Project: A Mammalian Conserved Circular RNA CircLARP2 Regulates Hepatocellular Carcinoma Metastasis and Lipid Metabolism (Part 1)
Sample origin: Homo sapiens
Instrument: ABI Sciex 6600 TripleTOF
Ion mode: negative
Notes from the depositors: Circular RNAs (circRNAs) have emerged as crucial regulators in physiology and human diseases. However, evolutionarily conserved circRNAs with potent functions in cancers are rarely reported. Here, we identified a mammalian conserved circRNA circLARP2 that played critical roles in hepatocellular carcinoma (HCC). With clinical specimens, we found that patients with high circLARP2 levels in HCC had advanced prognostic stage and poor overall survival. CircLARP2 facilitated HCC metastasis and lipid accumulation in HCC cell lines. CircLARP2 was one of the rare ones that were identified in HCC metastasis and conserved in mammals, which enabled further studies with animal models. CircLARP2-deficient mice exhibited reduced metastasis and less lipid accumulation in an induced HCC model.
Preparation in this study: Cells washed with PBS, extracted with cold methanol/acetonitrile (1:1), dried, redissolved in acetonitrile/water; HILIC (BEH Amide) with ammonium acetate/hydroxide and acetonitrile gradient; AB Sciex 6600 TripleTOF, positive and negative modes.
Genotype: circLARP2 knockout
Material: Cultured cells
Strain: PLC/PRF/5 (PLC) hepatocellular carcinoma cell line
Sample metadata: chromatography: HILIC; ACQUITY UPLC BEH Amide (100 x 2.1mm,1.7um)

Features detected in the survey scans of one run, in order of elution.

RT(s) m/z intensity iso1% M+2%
360 195.0501 1.1e5 6 -
366 392.1668 2.5e4 15 -
369 1054.5554 1.2e4 50 15
369 277.0861 1.1e4 11 6
369 797.4239 1.1e4 56 12
370 797.4131 1.7e4 35 8
372 231.0602 2.6e4 12 -
372 258.0705 1.0e4 - -
372 245.0749 4.7e4 7 -
372 361.1376 3.5e4 12 3
372 375.1525 2.7e4 - -
372 259.0916 1.8e4 10 -
372 272.0844 9.9e3 13 -
373 242.0798 4.1e5 6 1
373 316.1141 1.9e5 9 -
373 171.0056 2.4e4 5 -
373 197.0211 1.4e4 7 -
373 256.0948 1.4e4 - -
373 428.1067 1.2e4 14 -
373 152.9955 1.1e4 5 -
373 388.1506 1.0e4 14 -
374 78.9583 1.9e4 - -
374 410.0966 9.7e3 17 5
374 433.1894 1.0e4 29 -
374 101.0229 9.4e3 11 -
378 247.0386 6.3e4 8 4
378 183.0401 2.5e4 8 -
378 169.0610 1.1e4 12 -
379 422.1756 3.3e4 16 -
379 378.1489 2.7e4 16 -
379 308.0977 1.7e4 - -
380 367.1030 1.5e5 13 3
380 61.9879 1.9e4 2 -
380 104.0348 1.8e4 - -
380 479.1161 9.8e3 24 39
381 239.0772 1.2e5 9 -
381 339.0864 4.4e4 17 -
381 366.1093 3.1e4 - -
381 131.0810 2.5e4 8 -
381 359.1200 2.3e4 28 -
381 383.1120 1.9e4 23 9
381 174.0881 1.2e4 - -
381 534.2399 1.1e4 31 -
381 164.0394 1.1e4 - -
381 179.0555 1.2e6 6 1
381 161.0449 9.2e4 8 2
381 359.1161 2.6e4 - -
381 182.0215 1.6e4 - -
381 177.0389 1.4e4 5 -
381 125.0228 9.5e3 - -
383 214.0479 2.0e6 4 1
384 451.0863 2.1e5 8 2
384 78.9583 4.2e4 - -
384 140.0117 3.1e4 - -
384 152.9952 2.2e4 5 -
384 452.0869 1.9e4 26 -
384 245.1141 1.4e4 - -
384 467.0565 9.4e3 - -
385 688.1257 3.4e4 20 5
385 925.1615 2.8e4 23 -
386 218.0676 1.9e4 - -
387 556.1647 2.7e4 27 -
387 391.1013 3.0e4 - -
388 117.0185 7.5e4 4 -
388 73.0285 2.8e4 - -
388 391.0972 2.5e4 - -
389 408.1609 1.9e4 - -
389 496.1784 1.1e4 - -
390 634.0710 1.1e4 22 -
392 154.0614 1.5e5 - -
392 131.0341 1.2e4 7 -
392 331.1133 4.5e4 16 2
395 188.0550 3.0e5 6 -
395 170.0451 3.1e4 7 -
395 144.0657 1.6e4 - -
398 337.0616 1.0e4 - -
399 146.0447 6.0e5 - -
399 128.0348 1.6e5 4 -
399 102.0557 7.1e4 4 -
399 315.0812 3.5e4 - -
399 445.1560 3.5e4 18 5
399 168.0270 1.0e4 8 -
400 174.0402 1.6e6 5 1
401 130.0506 1.3e5 5 1
401 88.0399 4.9e4 4 -
401 114.0186 4.9e4 5 -
401 156.0296 4.8e4 7 -
401 343.0735 2.2e4 - -
401 371.0732 1.7e4 - -
401 115.0034 1.2e4 - -
402 231.0616 1.0e5 11 2
403 405.1617 1.3e4 23 -
404 261.0731 1.3e5 10 -
404 147.0297 4.9e4 6 1
404 129.0187 3.2e4 5 1
406 335.0740 2.4e4 11 -
407 132.0300 1.5e4 5 -
408 195.0499 1.1e4 - -
409 664.1179 3.6e4 22 5
410 696.1450 1.6e4 22 5
410 428.2144 4.3e4 18 -
410 435.1726 3.3e4 15 3
410 302.0986 2.5e4 16 -
410 231.0976 2.1e4 10 -
412 160.0610 2.0e4 9 -
413 154.0616 6.0e4 6 1
413 361.1713 1.0e4 18 -
414 225.0987 5.8e4 9 2
415 353.0580 6.6e4 10 7
415 375.0421 1.3e4 - -
417 307.1136 3.7e4 10 -
418 61.9880 1.2e4 - -
419 492.1923 1.6e4 - -
420 247.0921 1.1e4 11 3
421 421.1565 2.7e4 15 2
421 396.1139 1.2e4 16 -
424 133.0138 2.8e4 5 -
425 522.2059 1.6e4 21 -
425 185.0569 1.5e4 9 2
426 129.0183 1.4e4 5 -
426 173.0088 1.1e4 7 -
429 233.0771 2.6e4 8 2
429 478.1790 1.7e4 17 4
430 405.1616 2.1e4 13 -
431 448.1686 1.2e4 18 -
431 217.0827 1.0e4 - -
432 343.0915 3.6e4 10 -
432 229.0817 2.4e4 9 -
433 296.0371 3.1e4 10 -
434 243.0270 1.4e5 6 1
434 219.0614 1.1e4 11 -
435 487.0607 3.0e4 12 -
435 632.2038 1.2e4 - -
435 60.9931 9.5e3 - -
435 601.1282 1.9e4 18 -
435 808.1200 1.1e4 - -
435 563.0313 9.5e3 - -
436 540.0514 3.9e5 14 4
436 96.9593 1.7e5 - -
436 340.9943 8.9e4 6 -
436 558.0644 8.1e4 14 3
436 522.0407 7.3e4 14 -
436 662.1018 2.1e4 26 28
436 79.9567 1.5e4 - -
436 194.9269 1.0e4 - -
436 760.0696 9.4e3 33 14
439 300.0388 1.5e4 - -
439 499.0211 2.7e4 - -
440 333.0575 1.8e5 - -
441 606.0731 9.0e6 15 3
441 402.9918 7.2e5 10 3
441 482.9602 8.7e4 - -
441 1010.0738 3.2e4 34 -
441 604.1683 2.5e4 26 -
441 563.0629 1.6e4 30 -
441 806.9998 1.3e5 21 7
441 238.8927 6.0e4 - -
441 709.0235 3.0e4 - -
441 464.9500 1.6e4 - -
441 494.0495 1.4e4 12 -
441 684.0572 1.1e4 - -
442 402.9967 7.1e5 11 3
442 809.1584 5.5e4 44 -
442 628.0560 4.1e4 - -
442 202.0697 1.3e4 - -
442 632.0726 1.0e4 - -
443 621.0359 1.1e4 - -
445 535.0351 6.2e4 - -
446 333.0550 9.8e3 - -
447 346.0555 1.1e5 10 3
447 110.9844 2.2e4 - -
447 617.2419 1.7e4 29 -
447 296.0363 1.1e4 13 -
447 133.0136 1.1e4 - -
448 189.0511 2.3e4 - -
448 436.1546 1.5e4 - -
448 425.0789 1.0e4 20 -
449 482.1025 1.9e4 23 13
450 613.1391 2.9e5 17 4
450 290.0878 3.4e4 - -
450 402.0794 3.4e4 - -
450 462.1015 3.3e4 - -
450 305.0433 2.7e4 - -
450 497.1009 2.5e4 - -
450 171.0053 4.4e4 - -
450 229.0110 1.7e4 8 -
450 370.0539 1.3e4 15 -
450 603.0717 1.2e4 - -
452 727.1058 2.9e4 - -
453 402.9941 4.9e5 11 -
453 482.9592 6.9e4 19 3
453 587.0325 1.6e4 - -
454 565.0472 3.9e6 14 4
454 464.9463 1.4e4 - -
454 645.0129 1.2e4 - -
454 709.0221 1.0e4 36 -
454 643.0269 9.9e3 19 -
454 535.0435 9.8e3 - -
454 210.0270 2.4e4 - -
457 604.0626 3.7e4 - -
457 604.0569 3.3e4 - -
459 835.2870 9.4e3 29 -
459 601.1013 1.4e4 - -
460 271.0565 3.3e4 12 -
460 624.0847 1.5e4 28 -
461 300.0484 1.4e5 7 -
461 323.0272 7.1e4 - -
461 463.1682 1.8e4 19 -
461 289.0694 1.4e4 - -
461 378.0243 1.2e4 16 -
461 524.1129 9.5e3 26 31
463 588.0753 2.8e4 18 5
464 354.0611 1.8e4 14 -
466 271.9984 1.0e4 - -
467 449.1533 7.2e4 15 3
467 168.9898 2.8e4 4 -
467 259.0222 5.0e4 7 2
469 275.0881 1.4e4 - -
470 166.9745 9.3e4 4 -
470 621.0358 2.5e4 18 -
470 427.0117 2.0e4 - -
470 334.9577 1.6e4 - -
470 148.9640 1.0e4 4 -
471 261.0719 2.3e4 - -
471 497.0023 9.4e3 13 -
472 426.0218 1.2e5 - -
472 290.9665 2.8e5 4 1
472 329.0203 1.5e5 8 4
472 482.1004 7.7e4 15 9
472 582.9432 4.3e4 12 -
472 458.9495 3.2e4 8 -
472 550.9987 1.0e4 - -
473 184.9852 1.7e4 - -
473 229.0463 1.1e4 - -
474 389.0437 1.2e4 14 -
474 577.0095 3.9e4 - -
475 533.0232 1.8e4 19 -
476 480.9750 1.3e4 19 -
477 404.9980 2.7e4 - -
479 402.9933 1.3e6 8 -
480 652.0426 1.8e4 - -
482 579.0269 3.6e6 12 3
483 302.0505 2.6e4 - -
483 387.1243 1.2e4 - -
483 320.0631 1.9e4 22 -
485 78.9583 3.9e5 - -
485 652.1078 2.8e4 - -
485 194.9457 2.5e4 - -
485 505.9900 2.4e4 16 -
485 402.0095 2.2e4 - -
485 387.1176 1.3e4 - -
485 96.9688 7.4e4 - -
485 403.9957 5.7e4 - -
485 176.9355 4.8e4 - -
485 352.9689 1.6e4 - -
485 558.0130 1.2e4 - -
487 482.9603 7.5e5 6 2
487 390.1177 1.2e4 25 -
487 236.9011 1.1e4 - -
487 62.9639 9.4e3 - -
488 577.0110 2.1e4 - -
489 606.0744 9.5e4 - -
489 565.0476 3.1e4 - -
489 329.0198 9.8e3 - -
490 482.1008 1.0e4 - -
491 611.1433 2.5e5 20 10
492 425.0796 8.8e4 - -
492 554.1220 2.9e4 21 11
494 350.1029 9.7e3 20 -
494 173.0087 1.3e4 - -
496 242.0795 6.4e4 8 -
496 280.0349 2.8e4 - -
497 168.0424 1.6e5 4 -
497 111.0080 3.5e4 5 -
498 191.0186 3.2e5 5 -
499 182.0583 1.3e4 7 -
516 606.0743 2.9e4 - -
547 60.9930 1.7e4 - -
625 76.9694 2.5e4 - -
639 157.1227 1.1e4 14 -
